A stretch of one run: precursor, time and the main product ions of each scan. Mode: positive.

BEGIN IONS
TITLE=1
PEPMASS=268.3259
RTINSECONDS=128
181.1325 85
209.1289 999
210.1320 161
226.1535 220
END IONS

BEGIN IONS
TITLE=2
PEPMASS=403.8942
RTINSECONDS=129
175.1201 936
185.1654 693
198.1241 553
226.1187 486
230.1152 433
258.1074 410
297.1650 523
300.8254 316
301.1604 383
327.1286 589
338.6810 370
345.1376 330
355.1621 460
372.6880 333
390.2067 466
393.2021 440
393.6948 586
402.2094 999
END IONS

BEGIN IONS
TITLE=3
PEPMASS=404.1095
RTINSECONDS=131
175.1200 530
185.1654 535
198.1235 390
226.1188 633
304.1766 364
333.1775 404
333.8454 200
338.1797 328
344.2210 193
355.1630 442
372.6849 200
384.6926 204
390.2090 290
393.6956 355
394.1997 212
394.8941 452
395.2245 207
402.2087 999
END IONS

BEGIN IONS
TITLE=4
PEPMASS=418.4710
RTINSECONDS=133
185.1656 123
198.1245 105
213.1604 143
226.1195 292
240.1325 151
305.1612 103
327.1308 118
337.2158 381
337.7187 219
344.2232 146
355.1612 140
374.2502 178
394.8943 114
403.8936 999
404.2290 462
410.2086 110
414.7195 211
415.2134 148
END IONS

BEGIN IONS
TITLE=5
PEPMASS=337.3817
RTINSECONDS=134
173.1287 373
174.1292 63
183.1120 152
185.1644 62
186.1211 61
186.1670 57
201.1228 155
226.1208 59
227.1152 76
228.1713 231
244.1297 278
254.1881 75
258.1376 84
261.1560 999
262.1588 123
END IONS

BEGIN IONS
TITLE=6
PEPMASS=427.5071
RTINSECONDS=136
185.1643 999
213.1597 293
226.1193 771
229.1318 274
246.1548 283
283.1461 297
309.1777 414
345.1415 353
356.8550 265
357.1854 358
372.1927 293
372.2250 283
385.2303 376
390.1866 474
394.1974 358
403.1781 344
408.1996 288
408.6932 307
END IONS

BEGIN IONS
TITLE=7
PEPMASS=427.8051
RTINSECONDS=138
185.1646 488
213.1605 288
226.1189 586
230.1139 281
246.1533 295
309.1783 301
318.1713 610
328.2006 379
334.8662 512
342.2137 576
356.8621 301
373.6993 291
403.2126 281
403.8932 650
404.2276 999
418.2394 515
420.2046 454
END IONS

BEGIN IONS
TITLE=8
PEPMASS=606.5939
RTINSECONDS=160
345.1974 119
357.2234 136
360.1989 200
400.2640 163
412.7384 147
412.9899 123
474.2404 140
505.2397 140
521.7865 165
524.1921 133
527.2874 136
548.3059 123
557.3084 999
557.8107 611
558.3099 212
562.2559 199
597.7714 243
598.2722 147
END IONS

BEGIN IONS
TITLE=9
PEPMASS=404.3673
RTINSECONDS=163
164.9953 61
212.1275 77
213.0162 999
214.0207 56
250.0930 81
269.0793 110
323.1975 95
327.6648 61
334.8658 67
347.6949 49
348.8589 62
351.1939 51
369.8681 70
398.1993 51
398.7230 102
END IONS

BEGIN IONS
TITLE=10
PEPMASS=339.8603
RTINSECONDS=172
156.0751 60
185.1046 49
211.1446 75
244.0988 56
261.1227 175
286.1181 59
288.1574 58
298.1627 50
303.1455 999
304.1494 139
320.1706 553
321.1751 121
321.8530 56
END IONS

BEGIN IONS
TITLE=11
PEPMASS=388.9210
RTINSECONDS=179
166.0611 97
197.1291 62
207.1249 307
219.1499 340
235.1194 999
236.1231 139
256.1080 64
273.1344 354
274.1373 78
292.2117 64
296.1249 86
301.1305 291
312.9162 62
336.6891 99
339.9512 81
365.1892 75
365.6908 62
383.8806 127
END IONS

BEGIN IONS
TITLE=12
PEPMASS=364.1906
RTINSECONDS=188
185.1036 86
187.1087 288
188.1113 44
211.1530 45
228.1708 61
239.1520 43
253.1662 999
254.1693 150
270.1926 443
271.1945 64
272.1629 42
279.1806 47
312.2021 77
313.2005 57
339.2123 56
341.2652 149
352.2361 88
END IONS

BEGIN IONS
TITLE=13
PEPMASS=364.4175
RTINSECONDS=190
185.1025 81
187.1083 270
211.1549 76
225.1722 78
236.1376 93
253.1659 999
254.1694 183
270.1929 486
322.1916 123
329.2281 85
339.2133 66
341.2654 119
350.2237 93
352.2331 102
END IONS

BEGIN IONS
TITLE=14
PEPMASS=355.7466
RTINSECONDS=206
169.1341 250
172.1060 125
175.1190 149
184.1094 174
185.1292 81
197.1288 195
209.0923 281
215.1133 214
226.1183 547
232.1403 107
243.1451 226
269.1610 167
287.1730 123
311.1719 167
312.1664 999
313.1690 155
329.1930 998
330.1950 209
END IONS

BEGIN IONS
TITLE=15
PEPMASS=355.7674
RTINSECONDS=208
169.1342 129
175.1190 114
184.1074 114
185.1282 95
197.1285 160
209.0928 261
215.1138 166
225.1364 84
226.1180 237
232.1418 143
243.1456 218
269.1617 150
311.1714 128
312.1671 762
313.1679 114
329.1931 999
330.1965 189
340.8568 126
END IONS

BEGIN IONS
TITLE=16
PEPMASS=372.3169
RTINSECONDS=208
147.1120 73
157.0984 54
159.1124 100
173.1277 70
185.0921 71
185.1669 49
187.1084 206
201.1232 119
226.1552 110
244.1659 999
245.1700 146
282.1814 85
300.1919 101
301.1886 65
331.1973 524
332.2010 173
END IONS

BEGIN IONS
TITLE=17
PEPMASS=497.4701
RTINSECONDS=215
182.0818 558
253.1661 999
254.1713 229
265.1191 145
270.1925 494
283.1291 504
315.1664 166
325.1505 131
341.2649 333
347.2049 185
348.1539 131
352.2325 164
369.2603 494
383.7322 162
397.7291 235
441.9501 181
442.2838 128
479.2607 264
END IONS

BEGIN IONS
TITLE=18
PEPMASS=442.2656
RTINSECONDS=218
171.1499 273
183.1498 301
185.1650 999
209.0928 357
211.1448 415
213.1600 636
216.1351 540
226.1196 480
243.1452 479
310.2132 764
330.1778 307
342.8662 309
347.2009 580
355.8837 271
370.2438 419
419.7789 728
420.2798 293
429.2457 325
END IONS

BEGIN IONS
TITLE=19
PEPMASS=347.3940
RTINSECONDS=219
185.1026 97
225.1714 82
244.0971 65
261.1239 119
262.1292 48
286.1193 41
303.1446 999
304.1488 211
305.1505 63
320.1711 499
321.1754 105
END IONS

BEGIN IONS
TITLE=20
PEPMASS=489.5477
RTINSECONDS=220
182.0818 415
253.1663 999
265.1189 176
270.1924 665
283.1287 648
284.1308 185
299.1726 251
309.1563 255
325.2103 252
341.2654 331
352.2335 222
369.2597 836
375.7360 239
389.7304 224
452.2563 420
452.5065 346
452.7578 198
471.2630 175
END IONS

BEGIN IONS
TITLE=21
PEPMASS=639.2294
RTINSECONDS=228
185.1294 809
211.1454 706
242.1501 533
243.1090 569
258.1091 622
260.1972 675
300.1301 586
356.1934 703
374.8712 583
407.2645 999
483.1833 516
518.2542 801
536.3069 602
546.7701 522
573.7730 483
574.2775 488
582.2896 843
582.7877 555
END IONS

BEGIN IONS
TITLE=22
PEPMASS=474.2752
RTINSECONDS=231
186.1242 94
195.0792 114
199.1816 81
223.1076 189
225.1368 74
240.0991 132
242.1502 72
243.1447 75
263.1383 80
283.0603 999
284.0651 98
354.1768 168
356.2273 86
371.2017 75
408.7222 95
439.2675 95
464.2256 83
467.2616 80
END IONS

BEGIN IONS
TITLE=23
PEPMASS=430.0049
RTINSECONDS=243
253.1663 999
254.1687 161
270.1919 388
295.1839 134
312.2000 129
319.1529 118
341.2626 192
352.2354 194
369.2584 122
419.8963 130
425.2879 118
426.2814 192
END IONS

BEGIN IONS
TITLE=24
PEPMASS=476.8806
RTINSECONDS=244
169.1330 512
185.1291 916
197.1281 628
209.0917 615
226.1194 938
243.1458 964
266.1585 315
269.1612 321
294.1555 999
311.1740 775
346.6715 491
410.7182 334
413.2287 402
415.7120 267
422.2382 319
439.2647 447
441.2226 256
467.7404 424
END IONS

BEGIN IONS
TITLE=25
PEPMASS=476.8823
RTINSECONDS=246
169.1336 581
185.1280 289
197.1291 413
217.1364 999
218.1438 281
226.1192 664
233.1491 337
243.1454 697
245.1313 651
294.1550 694
308.2117 257
311.1742 653
364.1902 235
414.2161 248
437.7443 500
456.2492 238
467.2677 240
467.7455 289
END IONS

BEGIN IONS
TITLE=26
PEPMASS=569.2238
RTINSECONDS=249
185.1287 100
199.1077 124
227.1028 211
239.1138 153
257.1244 350
356.1444 457
357.1471 115
358.1593 128
385.1834 130
417.2105 141
427.2159 99
455.2119 293
467.7345 214
468.2350 185
476.7398 999
477.2412 606
477.7411 201
498.2666 112
END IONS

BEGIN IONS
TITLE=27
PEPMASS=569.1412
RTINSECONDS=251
199.1084 188
227.1034 197
239.1167 144
249.0985 130
257.1241 356
356.1450 348
358.1664 172
367.1721 159
368.1549 153
374.8670 120
417.2092 151
427.2175 148
455.2115 215
467.7321 433
468.2307 143
476.7396 999
477.2415 617
477.7426 139
END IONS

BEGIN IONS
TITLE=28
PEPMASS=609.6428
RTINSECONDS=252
185.1286 187
242.1153 83
258.1438 73
276.1543 57
313.1505 81
332.1972 75
434.7312 64
441.2084 126
443.7337 999
444.2365 357
444.7366 73
446.2571 83
495.2213 65
512.2469 197
517.2669 301
517.7690 210
518.2689 113
574.3192 54
END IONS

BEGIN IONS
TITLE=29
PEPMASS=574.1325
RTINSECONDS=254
212.1029 293
244.0932 244
261.1194 397
266.1249 92
298.1758 105
308.1720 683
324.1196 166
341.1451 481
351.2129 194
358.1722 999
359.1747 156
375.1971 83
376.2315 97
379.2081 738
380.2097 151
476.2614 132
487.9326 174
488.2639 95
END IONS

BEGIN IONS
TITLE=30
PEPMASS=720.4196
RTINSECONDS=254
249.1600 999
250.1632 187
260.1974 100
277.1556 721
278.1579 119
348.1907 214
369.1415 93
407.2669 176
518.2598 100
536.3078 93
562.7679 166
563.2664 120
563.7710 98
582.2878 297
582.7876 147
638.8303 107
664.3637 102
712.3525 107
END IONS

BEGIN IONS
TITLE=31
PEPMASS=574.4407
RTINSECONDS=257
240.1345 272
242.1133 139
245.1278 142
258.1454 163
260.1972 247
287.1359 136
295.1418 128
313.1500 149
344.1574 125
389.2392 115
441.2087 277
443.7355 187
491.7651 127
500.2763 999
500.7783 531
501.2758 165
512.2452 268
517.2669 156
END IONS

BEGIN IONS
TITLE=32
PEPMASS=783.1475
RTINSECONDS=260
226.1192 117
227.1758 100
326.2440 210
341.1449 54
358.1725 999
359.1749 166
425.3116 57
457.2394 85
END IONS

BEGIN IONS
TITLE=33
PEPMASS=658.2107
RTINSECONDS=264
211.1455 78
246.1808 70
249.1606 258
250.1619 109
271.0607 75
277.1541 110
296.1264 104
310.2118 69
314.1335 114
318.1290 84
415.1809 184
456.3165 189
457.3209 76
511.2938 67
519.7946 999
520.2952 501
520.7975 313
624.4037 213
END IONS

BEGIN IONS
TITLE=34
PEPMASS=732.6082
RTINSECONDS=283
185.1653 112
197.1286 67
213.1603 457
214.1629 58
325.1871 133
326.2444 107
427.2297 68
514.2611 61
560.7750 64
561.2638 104
569.7766 999
570.2784 598
570.7801 189
571.2804 69
585.2965 80
626.3195 494
626.8214 327
627.3222 109
END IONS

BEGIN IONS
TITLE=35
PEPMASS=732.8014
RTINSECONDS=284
185.1652 83
213.1601 378
325.1861 113
326.2438 125
408.2137 100
456.2870 103
471.7171 63
514.2623 87
561.2654 93
569.7769 999
570.2780 581
570.7792 229
585.2972 87
626.3203 476
626.8199 343
627.3206 179
687.8854 78
700.3262 66
END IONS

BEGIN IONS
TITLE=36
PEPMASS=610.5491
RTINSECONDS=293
191.1187 140
199.1069 202
227.1027 566
229.1556 87
277.1177 222
295.1285 206
298.1370 68
353.2145 71
374.1681 75
392.1810 999
393.1826 329
456.2270 69
456.7308 67
467.7231 66
481.2434 75
482.2300 66
489.7433 87
512.2410 76
END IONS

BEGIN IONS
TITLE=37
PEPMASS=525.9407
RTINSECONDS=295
169.1341 465
185.1286 542
197.1288 432
199.1069 241
209.0920 290
226.1193 999
227.1029 502
243.1457 796
294.1559 621
311.1730 781
374.1712 374
413.2288 229
417.2239 448
417.7242 373
422.2396 297
439.2657 425
441.2232 248
484.2525 307
END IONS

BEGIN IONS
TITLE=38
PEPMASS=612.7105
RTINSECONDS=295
223.1092 307
242.1514 198
249.1607 999
250.1620 123
257.1238 129
277.1555 844
278.1574 129
354.1764 106
371.2041 98
390.2369 157
408.7240 147
417.2235 166
417.7229 116
439.2666 135
464.2238 101
484.2862 109
578.3279 234
595.3164 160
END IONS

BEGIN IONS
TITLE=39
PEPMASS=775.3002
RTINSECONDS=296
185.1649 139
213.1600 871
214.1631 103
267.2063 80
312.2283 999
313.2307 156
397.3161 104
425.3121 266
554.2571 87
562.7687 825
563.2715 382
563.7711 211
571.2839 114
619.3115 427
619.8125 236
620.3124 131
669.3440 78
686.3094 145
END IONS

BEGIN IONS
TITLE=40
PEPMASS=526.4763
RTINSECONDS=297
191.1183 326
199.1080 318
201.0878 167
219.1120 215
227.1033 991
242.1871 251
249.1237 186
277.1187 268
347.1925 587
372.7000 278
373.2020 136
374.1708 824
375.1736 217
417.2240 999
417.7255 511
418.2257 161
460.2747 161
487.2535 230
END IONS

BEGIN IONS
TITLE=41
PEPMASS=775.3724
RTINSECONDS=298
185.1654 99
197.1293 106
213.1607 638
214.1625 118
312.2289 999
313.2320 152
325.1852 134
397.3159 103
417.2246 153
425.3124 180
554.2512 173
562.7692 609
563.2680 535
563.7686 174
571.2835 125
619.3115 260
619.8112 259
620.3077 139
END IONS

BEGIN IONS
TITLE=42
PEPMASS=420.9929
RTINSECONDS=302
181.0976 105
199.1090 97
199.1813 401
227.1756 999
228.1784 119
238.1192 361
256.1296 344
258.1443 98
289.1890 112
298.2124 917
299.2158 179
327.1667 132
327.2018 228
341.2172 140
355.1976 126
369.2131 124
369.2860 215
397.2801 128
END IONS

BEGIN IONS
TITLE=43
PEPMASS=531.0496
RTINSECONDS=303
191.1191 310
199.1081 298
219.1119 190
227.1079 606
249.1234 162
267.1082 172
277.1182 151
338.1469 158
356.1552 296
363.1850 154
374.1687 490
375.1739 109
377.1818 278
390.2039 106
421.7057 999
422.2067 547
422.7082 148
469.2389 140
END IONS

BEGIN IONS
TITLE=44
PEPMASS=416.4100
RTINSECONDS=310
172.0964 144
177.0914 117
187.1125 113
194.1185 152
205.0870 129
215.1071 418
243.1015 458
256.0966 121
260.1281 99
261.1125 312
274.1070 887
275.1105 109
278.1390 999
279.1223 150
279.1414 145
292.1181 201
296.1497 490
297.1543 83
END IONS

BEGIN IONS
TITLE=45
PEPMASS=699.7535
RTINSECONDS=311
199.1076 112
227.1029 188
356.1453 260
417.2108 102
455.2120 143
458.7308 100
467.7350 163
468.2352 112
518.2339 168
536.2737 148
541.2689 115
598.2908 106
598.7859 124
599.2867 90
607.2949 999
607.7963 785
608.2991 335
608.7992 98
END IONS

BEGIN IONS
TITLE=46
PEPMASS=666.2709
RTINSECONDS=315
185.1284 235
260.1961 111
313.1493 98
441.2090 200
484.2511 98
500.2766 999
500.7790 513
501.2814 204
501.7786 94
512.2472 181
558.2901 191
558.5402 208
558.7950 199
559.0432 124
573.8118 409
574.3144 385
574.8141 98
611.3130 178
END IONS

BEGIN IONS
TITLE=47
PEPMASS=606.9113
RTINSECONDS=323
182.0813 108
183.1514 81
211.1451 148
223.1566 84
251.1533 108
279.1465 72
295.1660 84
382.1901 999
383.1931 251
392.2181 169
393.2216 70
397.2224 68
402.2165 102
436.7469 63
450.7395 82
459.7473 78
495.2745 436
496.2773 94
END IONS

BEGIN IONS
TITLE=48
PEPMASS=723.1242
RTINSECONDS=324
199.1079 99
238.1191 246
256.1295 299
258.1441 86
327.2032 206
355.1974 368
444.2443 999
445.2479 166
451.7405 224
452.2382 78
497.2381 104
501.2733 138
501.7752 94
543.3126 116
605.2685 216
628.8349 152
629.3346 92
718.3478 131
END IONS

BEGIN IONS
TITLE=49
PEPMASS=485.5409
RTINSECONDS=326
199.1080 668
227.1029 579
228.1079 144
239.1499 300
258.1604 218
286.1557 182
288.1344 258
316.1282 357
328.1950 310
345.2240 365
413.1803 224
425.2238 150
428.7368 999
429.2382 683
429.7403 300
442.2563 181
444.2434 152
444.2936 349
END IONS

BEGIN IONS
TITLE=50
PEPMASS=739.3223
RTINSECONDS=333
199.1813 219
227.1762 323
257.1248 280
299.1721 570
341.2183 650
356.1450 281
384.2598 181
385.1830 240
412.2552 999
413.2578 279
455.2133 323
476.7399 208
480.3165 134
497.3433 170
525.3386 259
526.3405 120
568.2972 188
696.3553 166
END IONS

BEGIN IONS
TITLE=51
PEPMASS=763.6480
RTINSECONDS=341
219.1343 97
229.1178 143
282.1813 296
316.1653 180
376.1855 206
387.2239 999
388.1495 101
388.2277 184
431.1912 113
473.2375 144
510.2903 109
516.2804 97
534.2915 261
535.2953 112
544.2754 315
629.3658 127
657.3593 316
658.3622 118
END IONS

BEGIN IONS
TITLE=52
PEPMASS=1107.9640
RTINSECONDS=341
219.1730 84
381.3125 80
387.2221 90
403.3364 99
421.3456 572
422.3502 150
439.3558 999
440.3589 238
441.3648 101
457.3675 430
458.3735 117
535.3796 88
554.3917 77
571.3965 146
572.3995 121
597.3805 142
615.3863 96
634.4022 87
END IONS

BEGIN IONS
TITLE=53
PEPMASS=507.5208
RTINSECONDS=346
217.1342 703
218.1375 140
227.1766 384
228.1785 88
245.1287 999
246.1316 190
263.1387 334
264.1433 51
360.1923 235
392.1974 134
393.2005 68
453.3409 47
END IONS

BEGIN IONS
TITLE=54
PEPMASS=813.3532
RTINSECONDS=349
227.1765 999
228.1351 318
228.1802 172
299.1714 865
300.1746 137
367.2338 76
384.2598 130
385.2601 74
412.2549 158
455.2149 134
518.2365 94
568.2996 78
607.2966 218
607.7951 192
608.2994 104
663.8342 74
664.3441 70
696.3558 75
END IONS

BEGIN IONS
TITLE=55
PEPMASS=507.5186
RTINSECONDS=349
217.1343 891
218.1385 108
227.1774 48
245.1286 999
246.1315 144
263.1385 249
264.1429 77
360.1919 197
392.1955 222
393.1988 53
410.2068 65
END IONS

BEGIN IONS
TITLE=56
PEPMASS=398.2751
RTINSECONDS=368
172.0971 248
187.1127 76
204.1022 149
215.1068 249
216.1109 55
260.1290 56
261.1119 150
262.1175 41
264.0663 41
274.1075 56
276.1229 86
278.1389 999
279.1409 160
292.1173 60
END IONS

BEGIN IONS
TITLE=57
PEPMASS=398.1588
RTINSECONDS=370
154.0855 51
172.0973 195
202.0861 60
204.1019 134
215.1069 238
216.1099 59
232.1350 80
261.1110 116
262.1163 49
264.0653 115
274.1063 164
275.1095 53
276.1219 91
278.1391 999
279.1418 191
292.1160 108
378.1336 60
398.1593 202
END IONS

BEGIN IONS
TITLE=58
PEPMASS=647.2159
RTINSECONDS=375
213.1603 79
219.1501 235
227.1763 263
244.1295 524
245.1332 83
247.1444 913
248.1481 185
288.1915 67
326.2440 184
360.2279 999
361.2303 204
445.3178 136
459.2952 70
460.1663 70
473.3116 445
474.3135 99
572.3768 99
573.2501 148
END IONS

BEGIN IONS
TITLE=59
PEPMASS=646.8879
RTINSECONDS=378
213.1591 111
219.1495 325
227.1755 225
244.1304 399
245.1325 65
247.1447 959
248.1475 141
288.1911 110
326.2438 154
360.2281 999
361.2314 209
445.3171 143
459.2948 92
473.3110 386
474.3129 129
572.3795 151
573.2507 106
644.8415 71
END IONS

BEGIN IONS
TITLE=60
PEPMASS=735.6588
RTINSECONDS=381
213.1261 273
279.1335 999
280.1361 208
351.2021 351
455.2131 293
515.2076 198
551.2774 266
559.2935 239
559.7991 239
625.8273 351
626.3226 300
628.2842 205
629.3292 491
630.3334 259
679.8738 348
728.3876 433
728.8870 385
729.3944 348
END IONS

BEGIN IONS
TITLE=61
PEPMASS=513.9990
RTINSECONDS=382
188.0713 867
199.1811 504
205.0978 865
227.1762 999
238.1190 427
256.1295 654
276.1343 601
298.2126 996
299.2165 179
327.1662 168
327.2029 541
328.2046 135
355.1975 676
356.2003 135
369.2858 147
397.2801 150
398.2393 154
426.2343 321
END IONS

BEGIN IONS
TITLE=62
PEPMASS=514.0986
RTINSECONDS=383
188.0712 714
199.1086 167
199.1811 527
205.0976 645
227.1759 849
228.1792 122
238.1187 314
256.1298 728
276.1343 494
298.2128 999
299.2157 150
327.2029 570
328.2054 106
355.1976 652
397.2795 154
398.2392 166
426.2338 447
468.2805 112
END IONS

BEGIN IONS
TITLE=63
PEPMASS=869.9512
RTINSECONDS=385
299.1714 375
341.2181 412
412.2552 999
497.3406 224
513.8024 165
514.3049 158
518.2355 165
525.3383 438
580.3106 239
607.2949 205
607.7969 198
798.4324 246
798.7678 224
799.0975 164
815.9337 332
816.4321 369
816.9358 210
869.9618 505
END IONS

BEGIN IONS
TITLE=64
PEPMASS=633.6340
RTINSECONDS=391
169.0972 168
205.0994 262
217.1342 251
245.1293 491
246.1289 136
282.1813 444
316.1655 999
317.1687 233
318.1797 336
389.2207 91
401.2550 273
402.2574 115
429.2481 605
430.2511 129
468.2587 84
486.2699 436
487.2737 131
550.8175 153
END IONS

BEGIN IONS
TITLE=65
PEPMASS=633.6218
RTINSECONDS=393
169.0976 157
205.0966 189
217.1343 275
245.1288 632
246.1330 144
282.1827 454
283.1852 119
316.1664 999
317.1686 255
318.1812 318
401.2544 529
402.2571 146
429.2493 462
430.2534 119
486.2717 320
487.2740 145
557.9512 117
558.2814 102
END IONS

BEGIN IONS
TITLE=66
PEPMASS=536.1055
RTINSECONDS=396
198.1241 234
211.1448 269
226.1198 725
268.1668 436
276.1341 285
277.1194 279
294.1451 235
310.2116 199
353.2536 354
367.2334 201
374.1701 783
375.1719 195
381.2482 186
391.1967 999
392.2000 237
393.2486 311
450.2686 227
452.3228 240
END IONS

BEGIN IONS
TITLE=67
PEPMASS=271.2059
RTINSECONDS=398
153.0186 127
169.0662 56
175.0766 45
187.0398 49
197.0602 194
200.0478 60
201.0529 58
215.0706 887
216.0737 168
225.0559 110
229.0480 65
242.0564 53
243.0656 999
244.0686 151
253.0496 538
254.0534 61
END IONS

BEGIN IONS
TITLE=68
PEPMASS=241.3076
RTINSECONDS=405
168.1751 328
169.1778 110
182.1538 91
184.1223 93
196.1705 67
213.1970 999
214.1986 107
END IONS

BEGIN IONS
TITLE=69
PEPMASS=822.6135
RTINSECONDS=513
188.0568 68
236.1109 606
237.1138 79
293.0979 845
293.1318 999
294.1020 135
294.1339 174
311.1077 262
380.1627 222
398.1728 115
512.1685 58
530.1797 114
567.2094 364
568.2141 112
585.2209 695
586.2239 248
587.2209 92
603.2349 117
END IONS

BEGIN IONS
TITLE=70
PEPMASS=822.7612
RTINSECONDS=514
188.0552 66
236.1109 559
237.1131 78
293.0979 999
293.1319 981
294.1012 155
294.1343 281
295.1276 67
311.1082 210
380.1633 169
398.1736 146
506.1925 86
567.2109 463
568.2137 150
585.2219 663
586.2252 230
587.2213 71
603.2331 92
END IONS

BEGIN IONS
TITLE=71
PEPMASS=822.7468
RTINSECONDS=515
188.0555 107
236.1107 648
237.1137 80
293.0979 989
293.1317 999
294.1003 165
294.1345 192
311.1083 208
380.1624 116
398.1744 155
506.1902 82
530.1812 80
567.2092 392
568.2139 140
585.2212 697
586.2236 314
587.2225 74
603.2316 94
END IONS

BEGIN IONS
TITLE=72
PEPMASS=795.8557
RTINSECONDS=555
236.1108 904
237.1150 113
238.1084 50
293.1317 999
294.1349 156
295.1372 68
296.1326 54
380.1634 249
381.1674 88
398.1737 292
399.1791 48
END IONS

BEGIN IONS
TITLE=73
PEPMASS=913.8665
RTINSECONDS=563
203.1803 94
221.1891 96
225.0771 66
233.1894 102
279.1086 66
305.0863 83
315.2686 63
323.0981 77
365.3197 67
405.3495 138
423.3611 982
424.3647 324
425.3664 65
441.3721 999
442.3756 431
443.3788 62
599.3931 174
617.4043 88
END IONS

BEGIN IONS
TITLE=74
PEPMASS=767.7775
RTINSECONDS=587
203.1785 157
215.1803 89
217.1953 90
219.1763 101
221.1898 128
233.1900 102
236.1097 72
247.2041 137
382.1795 105
383.3296 115
405.3509 128
423.3612 999
424.3649 325
425.3715 78
441.3713 856
442.3764 387
599.3946 108
600.3955 75
END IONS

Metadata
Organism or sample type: Sorangium cellulosum
MS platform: maXis 4G
Strain: So ceGT47
Medium: M medium
Method: SPL-MS2
Extract: culture extract
Data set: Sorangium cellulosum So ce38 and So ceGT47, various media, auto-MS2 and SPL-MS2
